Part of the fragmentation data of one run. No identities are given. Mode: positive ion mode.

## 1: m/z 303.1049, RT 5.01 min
m/z;INTENSITY
287.2643;0.656
275.0373;0.750
269.1800;0.625
267.0574;0.656
258.2741;0.906
245.8636;0.656
216.1040;0.875
214.1707;0.625
211.1525;0.844
181.0799;0.688
167.1395;0.875
163.1183;1.000
155.0668;0.719
107.0715;0.750

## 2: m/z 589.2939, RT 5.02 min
m/z;INTENSITY
572.3136;0.318
571.3080;0.907
554.2996;0.332
553.3012;0.585
416.2308;0.190
415.2331;0.616
402.2182;0.415
401.2161;1.000
397.2172;0.453
383.2053;0.637
228.1283;0.197
227.1268;0.582
213.1100;0.187
157.0866;0.249

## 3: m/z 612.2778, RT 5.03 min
m/z;INTENSITY
594.3735;0.695
525.3390;0.717
497.3375;0.565
420.9840;0.674
365.1406;0.630
338.1014;0.848
337.0953;1.000
321.1737;0.804
295.2170;0.565
245.0692;0.717
150.0987;0.565
149.0604;0.587
105.0316;0.913
101.0566;0.565

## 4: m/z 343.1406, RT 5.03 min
m/z;INTENSITY
286.2172;0.076
285.2258;0.068
263.0760;0.068
203.0500;0.066
200.1172;0.068
169.0960;0.068
165.0869;0.074
164.0768;0.224
163.0741;1.000
141.0917;0.068
133.1010;0.071
117.0705;0.063
108.0901;0.068
105.0316;0.713

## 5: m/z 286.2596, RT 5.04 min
m/z;INTENSITY
270.2687;0.095
269.2642;0.298
268.2621;1.000
251.2343;0.084
251.2087;0.061
250.2510;0.107
249.1838;0.054
238.2497;0.231
228.1058;0.047
223.2079;0.049
209.9609;0.049
187.1630;0.049
153.0875;0.063
145.1277;0.046

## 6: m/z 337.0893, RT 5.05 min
m/z;INTENSITY
335.2168;1.000
321.6674;0.700
321.3038;0.575
321.0651;0.650
295.1712;0.625
203.1747;0.525
177.0837;0.525
168.1150;0.525
167.0675;0.525
165.1227;0.550
150.0561;0.550
116.0510;0.550
109.0606;0.550
102.0905;0.550

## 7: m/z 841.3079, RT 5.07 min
m/z;INTENSITY
730.1471;0.574
700.3184;0.556
661.2716;0.630
601.2617;1.000
337.1048;0.593
288.1882;0.481
279.1748;0.741
227.1100;0.519
221.1353;0.926
205.1263;0.519
181.0986;0.778
169.0978;0.889
167.0975;0.481
144.0424;0.463

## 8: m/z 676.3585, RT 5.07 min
m/z;INTENSITY
605.3281;0.085
471.2566;0.085
453.2420;0.109
435.2318;0.080
415.2314;0.117
366.1378;0.243
365.1325;1.000
338.1046;0.131
337.1027;0.525
265.1409;0.099
195.1034;0.101
169.1244;0.075
163.0737;0.219
149.0580;0.085

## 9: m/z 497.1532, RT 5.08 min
m/z;INTENSITY
495.2559;0.437
476.2350;0.262
465.2460;0.282
443.2999;0.272
429.2889;0.291
368.7066;0.262
347.2970;0.262
320.1750;0.262
295.1861;0.369
291.1882;0.350
261.1076;1.000
243.1618;0.252
235.0826;0.369
165.0927;0.262

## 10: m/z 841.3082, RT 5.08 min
m/z;INTENSITY
839.4003;0.735
837.3831;0.633
481.2228;0.653
429.2312;0.530
422.1839;0.653
371.0352;0.551
338.1911;0.530
279.1701;1.000
221.1333;0.714
205.0988;0.776
194.1132;0.612
191.1026;0.530
187.1113;0.530
181.0974;0.530

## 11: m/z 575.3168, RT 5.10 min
m/z;INTENSITY
558.3331;0.322
557.3304;0.626
539.3199;0.421
416.2348;0.165
415.2307;0.526
397.2209;0.182
388.2382;0.216
387.2364;1.000
369.2258;0.625
365.1340;0.211
337.1017;0.315
261.1079;0.244
245.1364;0.319
227.1268;0.648

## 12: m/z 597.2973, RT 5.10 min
m/z;INTENSITY
595.3418;1.000
565.7128;0.186
527.3673;0.243
485.2917;0.200
370.2314;0.179
365.1420;0.250
229.0947;0.250
227.1279;0.714
222.8664;0.193
199.0919;0.200
189.1046;0.293
163.0737;0.293
125.0927;0.250
105.0315;0.293

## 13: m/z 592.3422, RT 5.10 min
m/z;INTENSITY
575.3408;0.384
558.3356;0.501
557.3307;1.000
540.3232;0.175
539.3176;0.390
415.2308;0.401
399.2316;0.158
388.2400;0.292
387.2352;0.627
370.2302;0.163
369.2249;0.481
245.1361;0.281
227.1254;0.559
125.0954;0.181

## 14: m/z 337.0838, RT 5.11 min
m/z;INTENSITY
335.2151;1.000
335.1797;0.208
313.1101;0.151
277.1215;0.170
276.1394;0.151
217.1134;0.164
177.1631;0.145
173.0955;0.145
154.0927;0.170
151.0925;0.220
143.0990;0.151
139.1102;0.258
105.0301;0.151
94.0590;0.145

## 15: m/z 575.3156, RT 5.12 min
m/z;INTENSITY
558.3322;0.157
557.3293;0.611
539.3221;0.419
416.2321;0.170
415.2309;0.536
399.2384;0.200
388.2422;0.251
387.2334;1.000
369.2249;0.487
365.1302;0.383
337.1020;0.513
261.1072;0.466
245.1370;0.185
227.1263;0.632

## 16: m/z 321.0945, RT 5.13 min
m/z;INTENSITY
319.3015;0.936
318.2989;1.000
303.1052;0.076
301.2878;0.411
301.1320;0.085
300.2866;0.563
283.2776;0.475
282.2780;0.284
271.2827;0.176
270.2744;0.076
264.2636;0.088
252.2640;0.120
238.2545;0.076
199.0685;0.111

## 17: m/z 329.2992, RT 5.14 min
m/z;INTENSITY
327.0664;0.116
279.2283;0.161
269.2675;0.096
268.2610;0.445
263.0792;0.113
249.1225;0.075
195.1395;0.084
179.1480;0.081
169.1141;0.072
151.1125;0.072
149.0585;1.000
144.1331;0.072
105.0320;0.352
97.1047;0.087

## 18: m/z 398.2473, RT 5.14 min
m/z;INTENSITY
301.2935;0.185
300.2872;1.000
282.2768;0.225
282.1684;0.102
265.2765;0.095
229.1369;0.084
193.1186;0.233
183.0973;0.084
181.0878;0.091
175.1129;0.160
173.0982;0.084
159.0632;0.091
136.1180;0.084
133.1003;0.084

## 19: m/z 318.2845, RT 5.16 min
m/z;INTENSITY
316.3169;1.000
301.2896;0.191
301.1838;0.111
300.2851;0.664
282.2757;0.396
270.2747;0.187
223.1426;0.115
177.0879;0.247
149.0575;0.162
140.0875;0.111
137.0241;0.123
129.0675;0.111
105.0313;0.221
95.0876;0.102

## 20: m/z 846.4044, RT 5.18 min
m/z;INTENSITY
843.3715;0.063
842.3494;0.042
438.1974;0.068
437.1916;0.592
433.2373;0.102
432.2357;0.278
416.2109;0.303
415.2098;1.000
281.1370;0.051
135.0782;0.294
133.1009;0.050
119.0842;0.403
111.0419;0.039
107.0825;0.104

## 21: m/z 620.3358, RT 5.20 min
m/z;INTENSITY
604.3424;0.103
603.3345;0.159
586.3307;0.223
585.3281;0.381
568.3193;0.124
567.3159;0.363
416.2342;0.295
415.2304;1.000
398.2248;0.086
397.2194;0.434
227.1256;0.445
153.0913;0.094
125.0939;0.216
107.0842;0.086

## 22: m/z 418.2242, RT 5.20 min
m/z;INTENSITY
415.2479;0.057
402.2188;0.220
401.2146;1.000
399.2335;0.063
383.2510;0.033
201.1088;0.040
165.0894;0.039
142.9825;0.033
136.0832;0.033
131.0787;0.034
129.0539;0.033
120.0884;0.042
119.0844;0.119
111.0426;0.094

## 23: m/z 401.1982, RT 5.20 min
m/z;INTENSITY
387.2384;0.252
377.2535;0.233
365.7121;0.233
353.1758;0.272
291.1957;0.272
273.1715;0.447
252.1756;0.243
201.1111;1.000
183.1027;0.252
163.0734;0.388
139.1055;0.262
136.0507;0.262
111.0440;0.660
107.0858;0.243

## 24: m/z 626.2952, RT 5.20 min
m/z;INTENSITY
624.3156;0.129
623.7816;0.102
356.1486;0.098
347.2674;0.098
338.1089;0.110
337.2353;0.133
337.1016;1.000
310.2320;0.110
288.2436;0.102
281.1073;0.098
279.1241;0.106
241.0767;0.098
229.0496;0.114
125.0947;0.239

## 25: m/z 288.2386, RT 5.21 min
m/z;INTENSITY
270.2733;0.095
270.2390;0.115
268.1434;0.067
240.2698;0.062
232.0986;0.067
229.1563;0.090
228.2056;0.092
227.1975;0.585
186.0874;0.070
184.1749;0.090
113.0601;0.062
109.0616;0.118
106.0841;1.000
95.0798;0.062

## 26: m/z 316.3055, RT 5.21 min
m/z;INTENSITY
314.3161;0.073
306.1379;0.057
283.1978;0.053
270.1526;0.059
261.1927;0.057
260.1143;0.057
199.1003;0.064
178.0909;0.078
177.0869;0.160
175.9742;0.055
151.0598;0.053
149.0582;1.000
105.0323;0.359
91.0542;0.050

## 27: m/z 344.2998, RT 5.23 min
m/z;INTENSITY
326.3029;0.160
310.2994;0.041
309.2960;0.297
308.2926;1.000
291.2667;0.069
278.2828;0.155
276.2619;0.033
242.2448;0.042
225.2199;0.051
164.0760;0.084
163.0738;0.274
105.0321;0.084

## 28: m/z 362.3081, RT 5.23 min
m/z;INTENSITY
360.3087;0.039
345.3178;0.051
344.3115;0.076
342.2972;0.143
331.1822;0.038
324.2769;0.046
308.2983;0.053
296.3074;0.039
243.1028;0.049
191.1413;0.039
164.0767;0.184
163.0737;1.000
150.0888;0.036
105.0325;0.282

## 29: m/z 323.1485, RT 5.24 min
m/z;INTENSITY
321.2026;0.413
321.1060;1.000
282.1080;0.385
203.1044;0.358
189.0866;0.413
185.0950;0.532
177.0876;0.358
176.0842;0.615
161.0580;0.422
147.0806;0.376
133.0619;0.917
115.0530;0.404
107.0478;0.633
105.0652;0.395

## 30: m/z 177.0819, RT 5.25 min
m/z;INTENSITY
166.0538;0.120
162.9709;0.048
159.0757;0.048
153.0628;0.055
124.0450;0.091
123.0425;0.264
106.9932;0.055
106.0627;0.034
106.0349;0.228
105.0323;1.000
104.8509;0.046

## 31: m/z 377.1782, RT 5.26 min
m/z;INTENSITY
337.2192;0.202
337.1008;0.227
290.0947;0.218
283.2145;0.202
255.1584;0.193
233.1235;0.227
231.1213;0.193
229.0826;0.244
201.1143;0.353
177.0882;1.000
135.1154;0.403
119.0839;0.202
107.0857;0.210
105.0310;0.454

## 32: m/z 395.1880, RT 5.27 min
m/z;INTENSITY
378.1961;0.030
377.1945;0.074
273.1669;0.122
201.1098;0.124
178.0922;0.118
177.0894;1.000
129.0538;0.039
105.0327;0.172

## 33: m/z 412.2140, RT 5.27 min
m/z;INTENSITY
378.1977;0.032
377.1936;0.055
273.1678;0.102
201.1105;0.092
178.0922;0.100
177.0896;1.000
111.0408;0.032
105.0322;0.131

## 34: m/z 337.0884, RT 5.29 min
m/z;INTENSITY
335.2170;1.000
318.1967;0.054
308.1660;0.054
303.3165;0.057
299.2169;0.054
276.1196;0.067
275.2548;0.054
207.1472;0.062
195.0951;0.054
151.1161;0.070
137.0567;0.052
136.1203;0.075
125.0984;0.054
117.0576;0.067

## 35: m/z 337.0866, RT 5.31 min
m/z;INTENSITY
335.2159;1.000
318.2036;0.291
308.2565;0.182
293.1333;0.227
290.1760;0.264
280.1181;0.191
266.0476;0.182
225.1039;0.182
220.1411;0.218
218.0001;0.209
201.1224;0.218
107.0878;0.209
105.0330;0.218
101.0205;0.200

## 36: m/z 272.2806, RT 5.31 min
m/z;INTENSITY
247.0868;0.512
237.1854;0.756
236.1170;0.561
235.1943;0.488
233.0780;0.512
231.1002;0.512
229.2100;1.000
229.0609;0.561
215.0296;0.561
211.1465;0.610
173.1478;0.512
129.0516;0.659
118.9863;0.512
105.0342;0.561

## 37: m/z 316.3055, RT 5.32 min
m/z;INTENSITY
282.2651;0.075
281.2455;0.131
276.0831;0.079
269.1960;0.075
255.2274;0.121
199.8500;0.079
184.9960;0.092
178.0904;0.085
177.0883;0.577
149.0587;1.000
137.1242;0.075
123.0410;0.092
106.0857;0.134
105.0323;0.442

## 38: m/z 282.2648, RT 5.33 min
m/z;INTENSITY
264.2655;0.508
252.2644;0.627
243.2299;0.559
211.0107;0.475
203.0839;0.441
185.1285;0.390
179.1719;0.407
176.0744;0.424
165.9719;0.475
163.1499;0.407
147.1200;0.475
125.1317;0.475
107.0878;1.000
91.0523;0.424

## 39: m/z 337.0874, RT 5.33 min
m/z;INTENSITY
335.2202;1.000
335.1487;0.144
317.2057;0.144
313.2754;0.157
292.1844;0.183
273.1805;0.137
244.1828;0.170
238.0548;0.222
212.1473;0.203
176.0718;0.157
160.1105;0.170
152.0584;0.170
139.1149;0.203
93.0724;0.150

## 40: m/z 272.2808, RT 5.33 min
m/z;INTENSITY
257.1663;0.606
250.1213;0.816
237.1808;0.632
235.0886;0.632
226.1581;0.579
225.0711;0.658
211.2014;0.632
199.1507;0.553
194.1021;0.579
169.1140;0.606
135.0807;0.710
130.0110;0.553
123.1204;0.606
121.1014;1.000

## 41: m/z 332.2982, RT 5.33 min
m/z;INTENSITY
315.3197;0.048
314.3005;0.053
314.2051;0.043
296.2867;0.046
212.1820;0.041
171.1055;0.045
150.1327;0.040
150.0598;0.110
149.0580;1.000
109.1011;0.067
107.0919;0.045
107.0343;0.045
106.0363;0.067
105.0323;0.247

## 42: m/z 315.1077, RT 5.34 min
m/z;INTENSITY
178.0958;0.045
177.0887;0.115
163.0700;0.040
153.0900;0.033
150.0623;0.149
149.0584;1.000
106.0351;0.055
105.0322;0.257

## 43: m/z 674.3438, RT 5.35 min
m/z;INTENSITY
641.3541;0.093
415.2322;0.131
365.2096;0.096
365.1342;1.000
343.1521;0.302
337.1044;0.171
315.1190;0.156
227.1277;0.091
175.1103;0.101
164.0778;0.116
163.0733;0.645
149.0585;0.280
135.1178;0.103
105.0312;0.292

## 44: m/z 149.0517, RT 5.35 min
m/z;INTENSITY
106.0343;0.083
105.0324;1.000

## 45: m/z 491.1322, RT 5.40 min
m/z;INTENSITY
476.1054;0.047
475.1058;0.153
389.0873;0.039
371.0771;0.077
336.0875;0.041
335.0965;0.158
334.0943;1.000
327.0508;0.031
285.0616;0.034
267.0506;0.049
249.0390;0.050
215.0230;0.042
149.0584;0.209
105.0312;0.110

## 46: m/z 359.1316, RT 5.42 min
m/z;INTENSITY
165.0844;0.032
164.0766;0.053
163.0737;0.707
150.0613;0.104
149.0580;1.000
106.0349;0.041
105.0321;0.372

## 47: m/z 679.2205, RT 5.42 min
m/z;INTENSITY
665.3995;0.035
661.4308;0.033
659.4229;0.031
367.1410;0.072
366.1405;0.198
365.2352;0.032
365.1335;1.000
339.1095;0.039
338.1075;0.123
337.1032;0.470
163.0737;0.038
105.0306;0.069

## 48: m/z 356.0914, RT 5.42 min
m/z;INTENSITY
345.2217;0.064
334.1523;0.055
325.1498;0.055
309.1929;0.053
299.0931;0.100
292.0452;0.053
177.0919;0.055
168.1124;0.060
165.9668;0.055
163.0719;0.129
150.0548;0.055
149.0582;1.000
109.0637;0.050
105.0331;0.172

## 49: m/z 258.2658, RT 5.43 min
m/z;INTENSITY
256.2681;0.265
256.2267;0.122
243.1742;0.143
240.2678;0.408
218.1127;0.128
216.2091;0.122
207.1729;0.122
195.0056;0.128
164.0772;0.209
163.0743;1.000
160.1297;0.133
131.1038;0.133
117.0856;0.204
105.0306;0.326

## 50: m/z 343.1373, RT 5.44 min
m/z;INTENSITY
308.2916;0.061
264.9884;0.044
255.0918;0.051
210.0156;0.042
201.1394;0.038
193.1284;0.038
188.1516;0.044
164.0779;0.113
163.0739;1.000
149.0577;0.052
145.1086;0.040
136.0786;0.038
106.0365;0.059
105.0325;0.326

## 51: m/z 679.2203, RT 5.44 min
m/z;INTENSITY
677.3628;0.046
659.3769;0.040
588.2769;0.034
435.2538;0.035
410.7508;0.032
367.1403;0.057
366.1367;0.314
365.1337;1.000
338.1061;0.139
337.1023;0.579
257.1568;0.036
219.1012;0.034
209.1953;0.036
127.1122;0.034

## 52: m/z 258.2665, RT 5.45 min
m/z;INTENSITY
256.2617;0.214
240.2660;0.670
226.1851;0.154
225.1875;0.172
181.1547;0.172
171.0977;0.498
164.0765;0.274
163.0739;1.000
122.8647;0.126
118.0912;0.126
117.0922;0.139
105.0316;0.163
103.0725;0.163
101.0625;0.135

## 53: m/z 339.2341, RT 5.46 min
m/z;INTENSITY
337.2340;0.034
337.1027;1.000
163.0757;0.038

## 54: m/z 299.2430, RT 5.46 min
m/z;INTENSITY
284.2924;1.000
281.2449;0.122
266.2787;0.137
263.2362;0.230
258.2478;0.122
257.2455;0.115
254.2802;0.181
250.0931;0.106
203.1435;0.093
177.0895;0.249
163.0697;0.125
148.1185;0.090
111.1155;0.097
105.0342;0.146

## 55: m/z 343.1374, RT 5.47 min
m/z;INTENSITY
341.1150;0.061
301.1009;0.045
282.2766;0.045
269.2025;0.044
175.1079;0.042
164.0757;0.105
163.0744;1.000
141.0887;0.040
127.1105;0.047
126.9866;0.042
125.0983;0.045
106.0317;0.049
105.0313;0.399
99.0183;0.040

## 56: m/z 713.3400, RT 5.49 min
m/z;INTENSITY
710.4300;0.412
709.4194;0.535
693.3998;0.360
674.3788;0.465
495.2565;0.667
474.2744;0.368
442.2069;0.360
441.2067;1.000
337.1049;0.333
211.1349;0.325
201.1110;0.386
129.0522;0.342
125.0925;0.553
111.0420;0.386

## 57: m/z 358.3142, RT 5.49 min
m/z;INTENSITY
339.1790;0.037
322.3558;0.034
322.3074;0.145
307.1824;0.034
293.0438;0.048
290.2795;0.043
279.1938;0.051
277.2902;0.052
241.0936;0.037
219.9731;0.035
164.0772;0.134
163.0741;1.000
141.0893;0.034
105.0316;0.296

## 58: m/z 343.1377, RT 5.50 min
m/z;INTENSITY
327.2520;0.088
326.3060;0.055
325.2307;0.057
311.2183;0.052
283.2824;0.073
282.2734;0.237
273.1640;0.052
259.0860;0.061
175.0970;0.052
164.0764;0.145
163.0735;1.000
106.0503;0.109
106.0359;0.103
105.0316;0.449

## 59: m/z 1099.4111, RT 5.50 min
m/z;INTENSITY
1096.5173;0.555
1095.4985;1.000
1039.4272;0.603
979.4283;0.730
919.3879;0.984
860.3701;0.524
859.3685;0.825
740.3282;0.667
739.3302;0.905
357.2182;0.508
279.1739;0.651
273.1575;0.603
181.1009;0.794
169.1037;0.524

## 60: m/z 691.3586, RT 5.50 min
m/z;INTENSITY
674.3809;0.271
673.3743;0.497
672.4064;0.116
602.3251;0.203
601.3223;0.463
474.2758;0.198
473.2740;0.291
402.2196;0.209
401.2144;0.345
273.1682;1.000
201.1097;0.249
123.0793;0.133
111.0419;0.432
101.0584;0.144

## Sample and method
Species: Homo sapiens
Acquired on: maXis
Study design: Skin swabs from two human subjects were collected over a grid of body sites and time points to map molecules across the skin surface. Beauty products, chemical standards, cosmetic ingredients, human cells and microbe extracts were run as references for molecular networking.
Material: skin swab
Study: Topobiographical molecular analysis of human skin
